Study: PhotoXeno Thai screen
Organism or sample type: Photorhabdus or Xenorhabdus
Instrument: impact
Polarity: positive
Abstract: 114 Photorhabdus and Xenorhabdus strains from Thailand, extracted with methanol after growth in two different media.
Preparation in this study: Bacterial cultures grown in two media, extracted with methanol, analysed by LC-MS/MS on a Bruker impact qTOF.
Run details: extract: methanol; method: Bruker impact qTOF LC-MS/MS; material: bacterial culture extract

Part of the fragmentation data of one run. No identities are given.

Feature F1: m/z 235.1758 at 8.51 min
above 70% of base peak	105.069
30-70%	213.242; 185.144
10-30%	122.094; 205.093; 220.088; 203.086; 191.078; 115.054; 183.102; 133.080; 101.882; 117.011; 103.052; 190.087; 192.096; 106.075; 153.960; 108.936; 188.041
below 10%	150.088; 219.085; 101.058; 159.117; 162.102; 209.125; 233.218; 135.979

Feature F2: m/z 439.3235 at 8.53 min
above 70% of base peak	326.244; 196.132
30-70%	276.710; 213.161; 185.164; 439.328; 114.090
10-30%	142.087; 220.167; 327.246; 333.252; 122.096; 221.165; 333.749; 100.073
below 10%	214.163; 404.789; 277.211; 129.101; 105.069; 100.109; 312.227; 288.207; 339.200; 227.175; 340.259; 171.171; 255.169

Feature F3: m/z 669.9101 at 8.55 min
above 70% of base peak	469.302; 329.182; 370.234
30-70%	356.217; 187.108; 342.239
10-30%	442.266; 470.302; 326.243; 129.102; 582.384; 656.392; 371.236; 328.223; 253.155; 669.918; 258.144; 330.185; 563.346; 357.221; 239.140; 439.328; 271.165; 555.349; 256.167; 214.144
below 10%	483.318; 443.270

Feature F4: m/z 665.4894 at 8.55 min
above 70% of base peak	329.182; 187.107
30-70%	370.234; 469.302; 356.219; 129.102; 442.265; 253.154
10-30%	342.239; 239.140; 328.223; 258.145; 298.176; 196.132; 271.166; 256.166; 143.081; 157.096; 214.144; 470.300; 182.117; 656.402; 215.139; 371.235; 186.148; 582.385; 257.151; 200.128

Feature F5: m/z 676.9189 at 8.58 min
above 70% of base peak	329.182; 384.249; 483.317; 370.233; 267.170
30-70%	326.244; 187.108; 285.181; 469.302; 442.267; 342.239; 253.155; 343.198
10-30%	596.400; 356.254; 201.123; 484.319; 271.166; 385.253; 439.330; 143.117; 327.246; 196.133; 214.143; 656.398; 258.144; 129.101; 371.238

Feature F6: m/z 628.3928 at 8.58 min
above 70% of base peak	232.129; 267.170; 384.249
30-70%	253.155; 285.181; 483.317; 196.133; 298.176
10-30%	345.212; 143.118; 271.168; 356.256; 161.093; 143.080; 370.235; 171.112; 429.272; 114.055; 233.132; 215.139; 185.128; 342.239; 346.213; 197.128; 411.257; 182.117; 385.252; 280.164

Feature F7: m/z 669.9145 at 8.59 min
above 70% of base peak	329.181; 326.244; 187.108; 370.234
30-70%	469.301; 129.102; 356.218; 253.154; 196.133; 442.268; 328.224; 439.328
10-30%	342.238; 239.139; 213.159; 258.144; 470.304; 298.176; 271.165; 256.165; 143.082; 182.118; 270.180; 214.143; 327.247; 330.185; 452.291; 240.135

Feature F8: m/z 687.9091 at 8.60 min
above 70% of base peak	267.170
30-70%	384.249; 187.108; 196.133; 340.260; 285.180; 687.909; 483.318; 370.233; 326.244; 253.154
10-30%	201.123; 143.118; 343.200; 356.252; 453.345; 351.165; 214.143; 171.113; 271.163; 329.183; 342.238; 258.146; 484.320; 439.326; 182.117; 100.111; 678.376

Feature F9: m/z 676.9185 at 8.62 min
above 70% of base peak	483.317; 329.182; 384.249; 370.234
30-70%	267.169; 187.108; 253.154; 442.266; 285.180
10-30%	596.400; 342.238; 271.165; 326.244; 484.320; 356.254; 676.924; 656.396; 330.186; 371.236; 385.253; 258.145; 570.355; 298.175; 439.329; 143.118; 570.854; 555.350
below 10%	214.142

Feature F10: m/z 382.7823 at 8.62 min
above 70% of base peak	326.244
10-30%	129.103; 142.085; 326.745; 213.160; 136.975; 303.101; 196.132; 193.101; 327.246; 249.093; 382.782; 377.969; 185.162; 374.731
below 10%	130.064; 344.084; 248.970; 221.094; 378.791; 304.100; 171.150; 243.181; 369.255; 373.256; 364.133; 107.967; 227.173

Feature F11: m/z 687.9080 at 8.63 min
above 70% of base peak	159.092; 302.150; 388.165
30-70%	285.123; 317.150; 360.170; 574.245
10-30%	116.070; 389.169; 384.250; 483.318; 373.166; 257.128; 303.153; 546.248; 687.912; 575.248; 340.259; 661.312; 345.173; 286.126; 267.170; 503.229
below 10%	326.244; 160.095; 187.107; 343.198; 361.174

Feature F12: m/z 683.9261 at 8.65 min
above 70% of base peak	159.092
30-70%	388.165; 285.123; 360.171; 302.149
10-30%	130.064; 317.150; 116.070; 574.245; 225.102; 257.129; 202.086; 384.249
below 10%	170.059; 373.165; 546.248; 267.171; 345.171; 661.310; 187.086; 242.128; 343.197; 214.097; 503.227; 259.108; 114.054; 201.123; 516.261

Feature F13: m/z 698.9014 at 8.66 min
above 70% of base peak	437.193
10-30%	326.243; 698.905; 340.260; 453.343; 438.196; 695.891; 100.111; 696.400
below 10%	213.159; 210.147; 227.174; 580.441; 196.133; 454.346; 327.245; 354.277; 185.164; 159.092; 696.899; 677.393; 360.170; 467.361; 364.131; 201.126; 253.154; 224.163; 302.148

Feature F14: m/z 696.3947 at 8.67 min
above 70% of base peak	159.092; 696.397
30-70%	326.245; 692.399; 143.049; 453.343; 390.171; 221.097; 130.064; 340.261; 160.094; 205.099; 361.174; 285.124; 676.889; 303.154; 213.158
10-30%	116.070; 267.172; 304.156; 692.905; 302.151; 161.097; 389.169; 115.053; 388.164; 286.127; 189.053

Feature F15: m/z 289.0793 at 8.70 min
above 70% of base peak	115.054; 117.070
30-70%	143.051; 206.103; 203.083; 211.143; 194.103; 205.098; 144.050; 178.079; 116.057; 107.049; 204.087
10-30%	192.093; 226.251; 130.105; 139.028; 148.033; 202.079; 115.090; 179.122; 176.980; 149.089; 156.944; 277.058; 222.096; 249.175; 105.071

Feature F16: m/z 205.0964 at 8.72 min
above 70% of base peak	203.085
30-70%	202.078; 190.077; 155.060; 127.053; 189.069
10-30%	128.060; 178.077; 115.054; 165.070
below 10%	126.046; 156.063; 116.060; 145.065; 191.081; 143.049; 201.068; 179.081; 152.059; 95.047; 105.042; 101.040; 102.044; 177.070; 103.054; 129.064; 125.037; 146.061

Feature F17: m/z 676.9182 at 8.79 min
above 70% of base peak	370.233; 483.317
30-70%	329.182; 342.239
10-30%	187.108; 442.266; 596.401; 253.155; 129.101; 371.236; 484.320; 656.396; 214.144; 570.355; 271.166
below 10%	330.186; 270.181; 298.176; 555.350; 676.922; 258.145; 326.244; 343.242; 570.859; 186.149; 667.920; 196.133; 324.228

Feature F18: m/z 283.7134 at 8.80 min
above 70% of base peak	220.088
10-30%	192.093; 205.101; 235.111; 221.091; 203.085
below 10%	204.093; 191.086; 193.097; 190.078; 100.110; 105.032; 231.079; 222.095; 263.104; 236.115; 219.079; 206.107; 202.078; 115.054

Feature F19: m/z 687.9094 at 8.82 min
above 70% of base peak	370.234
30-70%	483.318; 687.911; 343.198; 201.124; 342.240; 253.155
10-30%	129.102; 187.108; 596.402; 214.143; 484.320; 371.237; 271.167; 326.243; 329.182; 270.180; 683.930; 351.164
below 10%	343.241; 456.281; 670.413; 186.149; 298.176; 581.344; 272.162; 597.402; 215.142

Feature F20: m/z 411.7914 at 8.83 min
above 70% of base peak	411.797
30-70%	326.243; 257.162
10-30%	351.751; 351.252; 294.707; 119.084; 196.135; 409.323; 213.159; 185.164; 210.148; 401.318; 327.244; 391.813; 400.321; 400.824; 287.698; 299.707; 409.275; 352.253; 177.101; 227.176; 295.209; 408.275
below 10%	135.053; 188.124; 249.090

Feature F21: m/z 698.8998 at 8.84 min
above 70% of base peak	698.904; 695.899
30-70%	696.398
10-30%	696.900
below 10%	340.259; 370.234; 695.419; 694.920; 201.122; 467.359; 253.152; 354.276; 483.319; 342.241; 214.142; 484.325; 696.491; 453.346; 696.550; 688.906; 329.177; 677.893; 271.164; 664.881; 676.887; 681.367; 439.290; 589.320

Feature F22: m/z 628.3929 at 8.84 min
above 70% of base peak	370.233; 232.129
30-70%	483.318; 342.236; 253.155
10-30%	129.101; 559.342; 371.232; 484.318; 596.404; 345.211; 521.828; 233.132; 560.346; 214.142; 161.091; 196.133; 298.178; 271.165; 431.047; 368.125; 186.148; 458.297; 227.178; 346.220; 258.145
below 10%	257.173; 143.080

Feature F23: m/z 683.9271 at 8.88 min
above 70% of base peak	384.249
30-70%	267.170; 329.182; 497.333; 187.107; 285.181
10-30%	356.253; 442.265; 370.233; 385.252; 498.336; 610.415; 483.317; 343.198; 143.117; 214.145; 683.932; 577.364; 196.133
below 10%	656.397; 330.185; 298.176; 555.349; 258.144; 268.172; 577.864; 357.257; 286.185

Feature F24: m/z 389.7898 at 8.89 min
above 70% of base peak	326.244; 220.166
30-70%	129.101; 214.989; 333.255; 340.258; 100.110; 235.179; 196.132; 142.085; 213.161; 149.024; 276.708; 308.975; 227.174; 230.960; 283.717; 185.166; 386.149; 151.088; 109.100
10-30%	387.153; 275.210; 333.762; 284.220; 136.972; 378.283; 327.243

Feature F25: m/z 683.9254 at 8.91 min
above 70% of base peak	384.249
30-70%	497.333; 329.182; 267.170; 285.181
10-30%	187.107; 356.254; 442.266; 498.336; 610.418; 385.252; 577.364; 656.396; 196.133
below 10%	683.931; 330.184; 258.145; 577.866; 214.144; 268.172; 143.118; 555.348; 298.175; 370.235; 286.185; 611.419; 171.113; 443.267

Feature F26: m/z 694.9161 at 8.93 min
above 70% of base peak	384.249
30-70%	267.170; 694.919; 497.332; 343.198
10-30%	285.181; 201.123; 356.255; 385.252; 187.108; 498.337; 456.283; 329.183; 610.414; 196.134
below 10%	286.185; 584.371; 588.852; 171.112; 214.144; 268.173; 351.162; 611.421; 670.414; 552.835; 357.258; 143.117; 588.358

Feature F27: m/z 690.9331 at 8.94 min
above 70% of base peak	384.249
30-70%	267.170; 497.331; 343.198; 285.181; 356.254; 201.123
10-30%	187.108; 385.252; 456.280; 498.338; 610.418; 584.367; 268.173
below 10%	670.412; 143.116; 326.244; 690.935; 329.183; 272.162; 344.198; 584.874; 214.145; 340.261; 588.348; 548.853; 552.835; 286.183

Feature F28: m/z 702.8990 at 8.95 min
above 70% of base peak	702.905
10-30%	267.170; 201.124
below 10%	384.250; 683.902; 196.132; 285.181; 694.396; 680.888; 693.901; 186.148; 699.910; 478.256; 698.911; 340.261; 437.193; 214.139; 497.329; 185.162; 268.172; 699.401; 467.356; 616.819; 498.334; 681.395; 340.229; 658.882; 356.251

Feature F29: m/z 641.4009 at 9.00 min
above 70% of base peak	370.233; 258.146
30-70%	483.318; 371.233; 484.317; 342.238; 129.101; 253.155; 214.143
10-30%	437.192; 596.399; 585.360; 534.840; 343.241; 259.150; 196.134; 271.168; 187.106; 632.400; 270.181; 316.187; 438.195; 199.183; 116.071
below 10%	411.257; 215.138; 298.176; 524.348

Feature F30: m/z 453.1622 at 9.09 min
above 70% of base peak	326.244; 276.710; 220.168
30-70%	142.086; 196.133; 114.090; 333.252; 439.328; 277.211; 213.160
10-30%	235.180; 185.164; 327.246; 150.129; 333.753; 440.331
below 10%	100.111; 340.261; 227.175; 277.712; 255.170; 197.136; 115.094; 389.795; 164.126; 214.164; 221.171; 334.255

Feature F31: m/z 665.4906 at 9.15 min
above 70% of base peak	437.192
30-70%	326.245
10-30%	438.200; 439.326; 196.131; 340.258; 329.676; 277.155; 356.211; 213.158; 394.215; 320.676; 393.706; 187.104; 199.073; 253.158; 338.699; 129.105; 142.085; 339.185; 283.209; 460.727; 119.086; 221.103; 449.060; 566.928; 327.211; 339.685

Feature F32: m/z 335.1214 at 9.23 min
above 70% of base peak	335.124
10-30%	171.150; 101.949; 129.102; 260.197; 179.961; 185.163; 125.058; 146.124; 213.156; 174.953; 176.140; 147.115; 298.867; 105.068; 156.072; 191.086; 168.951; 220.916; 250.122; 160.019; 275.160; 139.003; 213.974; 216.994; 134.979; 175.031; 256.164

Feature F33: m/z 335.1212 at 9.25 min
above 70% of base peak	179.962
30-70%	129.102; 131.001
10-30%	101.947; 204.089; 111.005; 185.162; 330.143; 253.204; 205.096; 154.947; 171.148; 221.045; 260.199; 298.187; 167.991; 170.944; 126.127; 130.087; 204.138; 98.060; 136.975; 177.011; 210.114; 267.182; 283.063; 105.067; 118.923

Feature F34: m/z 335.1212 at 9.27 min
above 70% of base peak	335.126
10-30%	101.949
below 10%	179.962; 197.976; 244.176; 213.157; 126.029; 220.089; 232.084; 111.004; 131.002; 157.089; 129.101; 185.168; 131.048; 129.031; 224.986; 139.091; 222.097; 114.091; 168.911; 179.997; 119.959; 260.196; 95.084; 142.039; 203.190; 214.162

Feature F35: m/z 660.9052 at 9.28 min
above 70% of base peak	370.234
30-70%	469.302; 253.155; 129.102; 342.239
10-30%	214.144; 371.236; 554.343; 470.305; 329.180; 554.846; 335.126; 356.218; 186.149; 343.241; 442.267; 196.134; 271.165
below 10%	256.167; 660.910; 187.109; 254.158; 157.097; 324.225; 200.128; 561.345; 555.350; 143.081

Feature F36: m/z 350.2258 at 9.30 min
above 70% of base peak	350.229
30-70%	129.101
10-30%	237.146; 154.083; 195.150; 115.085; 115.053; 202.076; 164.984; 105.068; 237.179; 136.971
below 10%	262.124; 205.101; 136.996; 221.097; 123.116; 226.124; 103.053; 108.078; 180.977; 273.925; 277.196; 99.053; 102.091; 191.086; 155.069; 203.083

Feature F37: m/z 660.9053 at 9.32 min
above 70% of base peak	356.217; 469.301
30-70%	370.234; 328.224; 129.101
10-30%	342.239; 554.346; 470.306; 200.127; 253.154; 660.912; 357.221; 442.264; 561.348; 329.181; 239.139; 554.843; 371.236; 214.144; 256.164; 441.304; 271.166; 651.901; 257.148; 555.349; 186.149; 561.850; 652.399

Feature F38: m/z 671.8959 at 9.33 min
above 70% of base peak	326.244
30-70%	129.101
10-30%	239.142; 356.216; 196.133; 439.329; 440.336; 213.159; 469.303; 253.156; 327.251; 671.890; 572.347; 370.235; 214.143; 494.295; 185.166; 172.135; 187.108
below 10%	142.086; 499.398; 173.128; 200.129; 310.212; 552.412; 271.169; 328.224; 182.116

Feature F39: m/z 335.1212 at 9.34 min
above 70% of base peak	335.125
30-70%	101.949; 129.101
10-30%	171.151; 130.999; 130.085; 179.965; 149.013; 185.163; 143.979; 232.091; 134.955; 147.114; 196.131; 249.090; 260.198; 135.042; 107.083; 126.027; 220.087; 102.928
below 10%	130.104; 154.129; 160.062; 131.115; 197.971; 259.073; 192.093

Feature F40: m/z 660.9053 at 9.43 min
above 70% of base peak	370.234; 469.301
30-70%	342.238; 554.344; 129.102
10-30%	253.154; 214.144; 371.236; 470.304; 356.218; 554.845; 186.149; 329.180; 324.226; 256.164; 555.348; 629.895; 271.165; 540.343; 239.140
below 10%	343.242; 200.126; 660.912; 442.266; 258.146; 525.832; 656.400; 157.094

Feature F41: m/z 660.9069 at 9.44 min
above 70% of base peak	129.102; 370.234
30-70%	329.183; 356.218; 214.144; 253.154; 469.299; 239.139; 187.107
10-30%	328.222; 342.238; 271.165; 371.237; 200.129; 442.267; 256.166; 196.134; 186.148; 182.116; 554.344; 143.082; 437.193; 257.158; 172.133; 343.244; 169.098
below 10%	470.302; 228.173

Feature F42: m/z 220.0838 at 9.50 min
above 70% of base peak	191.085
30-70%	192.091
10-30%	189.070; 190.077; 165.070
below 10%	203.085; 115.053; 202.077; 193.097; 220.088; 204.092; 166.074

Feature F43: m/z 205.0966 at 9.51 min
above 70% of base peak	203.085; 202.078
30-70%	155.060; 190.078; 127.053; 205.100; 189.070
10-30%	128.061; 178.078; 165.070; 191.082; 142.041; 114.045
below 10%	145.064; 192.093; 156.062; 201.070; 115.053; 126.046; 179.083; 176.062; 152.061; 200.062; 177.071; 129.067; 143.044; 103.053; 129.044

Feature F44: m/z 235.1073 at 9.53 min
above 70% of base peak	202.078; 220.088; 191.085
30-70%	203.084; 192.092
10-30%	219.080; 204.091; 221.091
below 10%	115.054; 190.078; 165.070; 235.111; 205.098; 201.070; 189.069; 105.033; 193.096; 127.054; 155.060; 231.080; 128.061; 178.077; 232.083; 229.077; 215.086

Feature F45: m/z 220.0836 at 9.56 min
above 70% of base peak	191.085
30-70%	192.092
10-30%	189.070; 190.077; 165.070
below 10%	193.096; 115.053

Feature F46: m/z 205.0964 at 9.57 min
above 70% of base peak	203.085; 202.078
30-70%	155.060; 190.077; 127.053; 189.070
10-30%	128.061; 178.078; 165.070
below 10%	191.081; 142.041; 115.054; 145.064; 156.063; 179.083; 126.045; 114.045; 129.066; 201.070; 176.062; 177.069; 129.045; 166.075; 200.063

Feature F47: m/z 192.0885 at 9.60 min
above 70% of base peak	192.092; 189.070
30-70%	190.076; 165.070
below 10%	115.053; 166.073; 152.061; 176.063; 98.059; 163.054; 164.062; 188.061; 107.048; 178.077

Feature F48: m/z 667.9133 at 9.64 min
above 70% of base peak	370.234; 483.317
30-70%	342.238; 561.350; 214.144
10-30%	253.155; 371.236; 129.102; 271.165; 384.248; 484.321; 561.851; 329.182; 186.148; 667.916; 267.170; 442.265
below 10%	270.182; 196.133; 658.910; 659.413; 532.841; 343.243; 562.354; 187.107; 596.401; 356.253; 324.228

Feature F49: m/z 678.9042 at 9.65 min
above 70% of base peak	678.907
30-70%	370.233; 214.144; 572.339
10-30%	253.155; 483.317; 342.239; 129.102; 271.165; 573.344; 186.148; 281.116; 670.403; 669.910; 572.842; 494.296; 371.235; 484.319
below 10%	205.101; 196.133; 220.089; 267.170; 494.797; 543.831; 563.839; 635.870; 435.320; 185.127

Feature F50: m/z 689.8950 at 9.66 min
above 70% of base peak	689.901
30-70%	686.894; 687.392
10-30%	687.895; 342.240
below 10%	688.394; 413.264; 326.243; 448.133; 340.262; 686.963; 560.375; 343.242; 664.888; 400.240; 678.898; 665.881; 455.321; 665.382; 129.101; 263.107; 410.247; 522.180; 329.185; 494.796; 281.115; 546.921; 551.826

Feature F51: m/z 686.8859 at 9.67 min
above 70% of base peak	686.890
10-30%	342.241; 455.329; 453.345
below 10%	678.907; 326.247; 220.087; 340.260; 682.888; 683.396; 281.113; 370.232; 370.266; 677.880; 343.241; 655.867; 439.322; 456.320; 340.685; 422.230; 629.869; 446.269; 449.146; 441.118; 568.404; 213.155; 284.231; 641.882
